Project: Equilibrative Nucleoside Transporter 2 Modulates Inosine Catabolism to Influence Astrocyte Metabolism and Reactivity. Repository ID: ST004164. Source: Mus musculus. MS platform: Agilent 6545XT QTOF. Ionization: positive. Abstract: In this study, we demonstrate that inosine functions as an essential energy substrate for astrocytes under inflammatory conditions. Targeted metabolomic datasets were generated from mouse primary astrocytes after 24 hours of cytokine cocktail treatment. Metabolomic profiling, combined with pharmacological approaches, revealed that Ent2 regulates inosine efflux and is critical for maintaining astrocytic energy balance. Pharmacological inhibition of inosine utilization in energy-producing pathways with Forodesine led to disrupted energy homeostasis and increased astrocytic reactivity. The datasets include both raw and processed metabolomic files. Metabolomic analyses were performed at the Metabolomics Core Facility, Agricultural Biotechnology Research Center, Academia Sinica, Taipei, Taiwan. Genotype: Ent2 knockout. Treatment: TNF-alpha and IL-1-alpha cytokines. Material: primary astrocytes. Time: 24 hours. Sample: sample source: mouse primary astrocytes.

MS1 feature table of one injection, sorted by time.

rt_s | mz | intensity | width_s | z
815 | 82.914 | 3.6e2 | 44 | -
815 | 306.856 | 2.5e2 | 6 | -
816 | 195.138 | 3.7e2 | 18 | -
816 | 265.002 | 2.9e2 | 4 | -
816 | 290.883 | 2.5e2 | 7 | -
817 | 85.065 | 3.3e2 | 6 | -
817 | 124.086 | 5.0e2 | 86 | -
818 | 194.116 | 4.0e2 | 22 | -
819 | 113.115 | 3.3e2 | 9 | -
819 | 214.179 | 2.8e2 | 5 | -
819 | 112.076 | 4.0e2 | 10 | -
819 | 77.038 | 3.9e2 | 25 | -
819 | 111.044 | 3.0e2 | 4 | -
820 | 153.138 | 3.8e2 | 7 | -
821 | 55.054 | 3.1e2 | 8 | -
821 | 93.070 | 2.9e2 | 4 | -
822 | 136.062 | 3.4e2 | 7 | -
822 | 169.133 | 2.7e2 | 5 | -
822 | 162.898 | 3.8e2 | 6 | -
824 | 234.917 | 2.6e2 | 7 | -
824 | 288.288 | 3.0e2 | 5 | -
824 | 181.123 | 2.7e2 | 5 | -
825 | 105.953 | 4.3e2 | 28 | -
825 | 81.913 | 3.8e2 | 31 | -
825 | 222.112 | 3.3e2 | 16 | -
826 | 214.179 | 3.6e2 | 3 | -
826 | 123.116 | 2.9e2 | 5 | -
828 | 143.117 | 4.4e2 | 39 | -
828 | 162.898 | 3.7e2 | 10 | -
828 | 157.086 | 2.8e2 | 3 | -
828 | 198.195 | 2.7e2 | 5 | -
829 | 79.054 | 2.9e2 | 3 | -
829 | 288.288 | 2.9e2 | 9 | -
833 | 109.076 | 5.0e2 | 36 | -
833 | 82.914 | 4.1e2 | 6 | -
834 | 153.091 | 3.5e2 | 9 | -
834 | 198.196 | 3.1e2 | 4 | -
835 | 183.102 | 2.9e2 | 4 | -
836 | 234.917 | 3.0e2 | 4 | -
838 | 137.097 | 3.6e2 | 3 | -
839 | 141.090 | 3.3e2 | 3 | -
839 | 399.346 | 3.2e2 | 6 | -
839 | 195.138 | 3.1e2 | 9 | -
841 | 77.038 | 2.8e2 | 3 | -
842 | 104.071 | 3.3e2 | 2 | -
842 | 139.075 | 3.2e2 | 23 | -
843 | 74.096 | 6.9e2 | 28 | -
843 | 99.972 | 2.6e2 | 7 | -
844 | 485.429 | 2.5e2 | 5 | -
844 | 129.102 | 7.6e2 | 29 | -
845 | 139.094 | 3.6e2 | 22 | -
845 | 288.288 | 3.0e2 | 6 | -
845 | 393.285 | 3.1e2 | 3 | -
847 | 153.138 | 4.0e2 | 7 | -
848 | 124.086 | 4.2e2 | 24 | -
849 | 105.954 | 3.5e2 | 11 | -
851 | 70.065 | 3.2e2 | 4 | -
851 | 152.070 | 3.1e2 | 9 | -
852 | 81.913 | 3.2e2 | 6 | -
852 | 372.829 | 3.2e2 | 5 | -
852 | 399.346 | 3.1e2 | 10 | -
853 | 393.284 | 2.8e2 | 4 | -
854 | 82.914 | 3.1e2 | 7 | -
854 | 149.023 | 3.0e2 | 3 | -
855 | 290.883 | 5.0e2 | 116 | -
855 | 112.095 | 4.2e2 | 105 | -
856 | 427.376 | 3.9e2 | 14 | -
857 | 288.289 | 3.0e2 | 12 | -
858 | 162.899 | 3.4e2 | 41 | -
858 | 146.926 | 2.5e2 | 7 | -
859 | 149.024 | 3.3e2 | 13 | -
860 | 372.829 | 3.4e2 | 9 | -
861 | 124.076 | 3.8e2 | 5 | -
861 | 263.145 | 3.1e2 | 3 | -
861 | 485.429 | 2.8e2 | 5 | -
862 | 126.021 | 3.4e2 | 12 | -
862 | 122.096 | 3.2e2 | 7 | -
864 | 99.972 | 3.6e2 | 7 | -
864 | 399.345 | 2.8e2 | 3 | -
865 | 198.196 | 3.2e2 | 10 | -
866 | 104.106 | 1.3e3 | 42 | -
867 | 146.926 | 2.9e2 | 4 | -
867 | 109.101 | 2.9e2 | 3 | -
867 | 77.038 | 2.7e2 | 3 | -
868 | 125.071 | 4.6e2 | 26 | -
868 | 263.145 | 3.8e2 | 9 | -
870 | 152.070 | 2.8e2 | 7 | -
870 | 153.091 | 2.5e2 | 4 | -
872 | 112.095 | 3.6e2 | 15 | -
873 | 146.925 | 3.0e2 | 3 | -
873 | 234.917 | 3.4e2 | 12 | -
874 | 99.972 | 3.3e2 | 5 | -
874 | 372.829 | 3.2e2 | 7 | -
874 | 81.913 | 3.7e2 | 10 | -
874 | 288.288 | 3.2e2 | 7 | -
875 | 121.101 | 3.3e2 | 5 | -
875 | 399.345 | 3.1e2 | 6 | -
877 | 109.101 | 3.1e2 | 22 | -
877 | 97.065 | 8.1e2 | 33 | -
878 | 222.112 | 3.3e2 | 17 | -
879 | 153.138 | 3.4e2 | 13 | -
879 | 99.978 | 3.4e2 | 4 | -
879 | 125.071 | 3.3e2 | 8 | -
880 | 81.913 | 3.0e2 | 7 | -
881 | 91.054 | 2.9e2 | 3 | -
881 | 234.917 | 2.9e2 | 6 | -
882 | 110.071 | 4.1e2 | 13 | -
883 | 162.898 | 3.2e2 | 16 | -
883 | 139.094 | 3.1e2 | 18 | -
883 | 152.070 | 3.5e2 | 42 | -
883 | 99.973 | 3.4e2 | 10 | -
883 | 288.288 | 2.8e2 | 4 | -
885 | 241.002 | 3.4e2 | 2 | -
886 | 74.096 | 3.5e2 | 9 | -
886 | 372.828 | 3.2e2 | 7 | -
887 | 139.075 | 3.7e2 | 7 | -
887 | 421.328 | 2.7e2 | 10 | -
887 | 82.914 | 2.9e2 | 7 | -
888 | 105.953 | 4.4e2 | 47 | -
889 | 149.023 | 3.8e2 | 37 | -
889 | 125.071 | 3.7e2 | 2 | -
889 | 146.926 | 2.9e2 | 14 | -
890 | 109.064 | 3.7e2 | 11 | -
890 | 241.002 | 2.5e2 | 6 | -
890 | 101.060 | 3.2e2 | 8 | -
891 | 288.288 | 3.6e2 | 9 | -
892 | 169.085 | 3.4e2 | 12 | -
892 | 124.076 | 3.8e2 | 14 | -
893 | 306.857 | 4.3e2 | 89 | -
895 | 125.025 | 4.3e2 | 92 | -
895 | 77.038 | 2.8e2 | 6 | -
895 | 78.956 | 2.9e2 | 5 | -
895 | 184.179 | 2.5e2 | 3 | -
896 | 99.978 | 3.6e2 | 9 | -
896 | 126.021 | 4.2e2 | 3 | -
897 | 234.917 | 3.6e2 | 14 | -
897 | 110.071 | 3.3e2 | 17 | -
897 | 399.346 | 2.8e2 | 6 | -
898 | 101.008 | 5.1e2 | 32 | -
898 | 112.095 | 4.1e2 | 56 | -
898 | 153.138 | 3.4e2 | 21 | -
899 | 124.086 | 3.8e2 | 58 | -
899 | 125.071 | 3.6e2 | 12 | -
899 | 153.091 | 3.4e2 | 4 | -
899 | 139.094 | 3.1e2 | 10 | -
900 | 288.288 | 2.8e2 | 3 | -
900 | 82.914 | 3.2e2 | 3 | -
901 | 115.076 | 3.4e2 | 30 | -
901 | 421.328 | 2.6e2 | 4 | -
902 | 121.101 | 4.1e2 | 21 | -
902 | 126.021 | 3.6e2 | 20 | -
903 | 143.117 | 2.8e2 | 4 | -
903 | 393.285 | 3.3e2 | 10 | -
905 | 99.978 | 3.5e2 | 2 | -
905 | 183.102 | 2.5e2 | 5 | -
907 | 169.085 | 3.0e2 | 6 | -
909 | 372.828 | 2.6e2 | 4 | -
912 | 81.913 | 3.2e2 | 5 | -
912 | 234.917 | 2.9e2 | 4 | -
912 | 82.914 | 3.3e2 | 4 | -
913 | 93.070 | 2.9e2 | 5 | -
915 | 109.101 | 3.2e2 | 5 | -
917 | 153.138 | 3.0e2 | 8 | -
918 | 125.071 | 3.7e2 | 9 | -
918 | 225.132 | 2.9e2 | 7 | -
918 | 78.956 | 2.5e2 | 5 | -
919 | 393.285 | 3.1e2 | 16 | -
919 | 153.091 | 2.6e2 | 6 | -
919 | 139.075 | 3.0e2 | 7 | -
920 | 110.071 | 3.3e2 | 9 | -
920 | 81.913 | 3.2e2 | 6 | -
920 | 77.038 | 2.9e2 | 12 | -
920 | 149.023 | 3.4e2 | 7 | -
920 | 183.101 | 3.1e2 | 9 | -
921 | 97.065 | 7.9e2 | 25 | -
923 | 222.112 | 3.6e2 | 19 | -
924 | 288.287 | 3.8e2 | 3 | -
925 | 153.138 | 3.4e2 | 7 | -
926 | 399.346 | 2.9e2 | 4 | -
927 | 372.829 | 3.2e2 | 16 | -
927 | 99.972 | 3.2e2 | 9 | -
928 | 84.996 | 3.7e2 | 9 | -
928 | 146.925 | 2.9e2 | 11 | -
930 | 139.075 | 3.2e2 | 7 | -
933 | 81.913 | 3.8e2 | 9 | -
933 | 225.131 | 3.0e2 | 3 | -
934 | 183.101 | 2.4e2 | 3 | -
935 | 105.954 | 3.9e2 | 25 | -
935 | 124.076 | 3.7e2 | 10 | -
935 | 169.085 | 3.6e2 | 22 | -
935 | 152.070 | 3.9e2 | 20 | -
935 | 139.094 | 3.8e2 | 10 | -
935 | 104.071 | 3.7e2 | 13 | -
936 | 99.978 | 3.9e2 | 34 | -
936 | 77.038 | 3.3e2 | 8 | -
936 | 149.024 | 3.3e2 | 9 | -
936 | 162.899 | 3.8e2 | 43 | -
936 | 109.101 | 3.2e2 | 8 | -
936 | 93.070 | 3.2e2 | 7 | -
939 | 126.021 | 3.5e2 | 18 | -
